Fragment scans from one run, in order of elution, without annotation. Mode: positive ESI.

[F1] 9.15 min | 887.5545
# over 50%
455.289
# 10 to 50%
226.949 327.158 419.306 456.290 457.288 458.293
# up to 10%
349.275 349.316 459.297

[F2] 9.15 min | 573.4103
# over 50%
140.071 205.188 212.029 397.291 415.272 495.206 525.343 553.646 570.309 571.323

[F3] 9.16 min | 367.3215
# over 50%
111.118 145.101 147.113 157.100 159.119 165.167 185.132 199.149 213.164 365.271

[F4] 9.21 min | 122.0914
# over 50%
107.072
# 10 to 50%
94.061 106.068 120.083

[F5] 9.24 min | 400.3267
# over 50%
311.294
# 10 to 50%
180.186 265.252 308.258 309.271 312.299 354.303
# up to 10%
143.109 163.153 271.109

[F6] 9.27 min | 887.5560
# over 50%
455.290
# 10 to 50%
456.293 457.286 458.294
# up to 10%
327.153 398.101 405.197 419.313 453.329 459.292

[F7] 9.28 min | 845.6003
# over 50%
289.161 347.244 413.267 414.267 417.146 423.351 455.289 457.281 480.546 843.547

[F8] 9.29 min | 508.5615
# over 50%
161.098 256.267 271.198 284.332 291.195 421.211 457.825 459.214 505.338 505.467

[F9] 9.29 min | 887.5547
# over 50%
455.290
# 10 to 50%
456.293 457.287 458.289
# up to 10%
226.961 327.160 328.161 354.270 419.321 633.905

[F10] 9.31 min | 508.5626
# over 50%
153.086 235.134 236.135 236.219 271.198 331.230 435.451 441.293 442.376 505.323

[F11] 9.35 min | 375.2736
# over 50%
191.143 204.091 373.158 373.275
# 10 to 50%
151.093 215.173 232.086 283.058 305.150 373.221

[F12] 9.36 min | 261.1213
# over 50%
131.971 134.062 259.112 259.285
# 10 to 50%
107.048 120.879 172.977 243.145 245.235 259.079

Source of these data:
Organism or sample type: Cyanobacteria
Mass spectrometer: maXis
Preparation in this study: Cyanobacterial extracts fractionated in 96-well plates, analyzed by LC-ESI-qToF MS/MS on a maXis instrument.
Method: LC-ESI-qToF MS/MS, maXis
Project: Cyanobacteria
Repository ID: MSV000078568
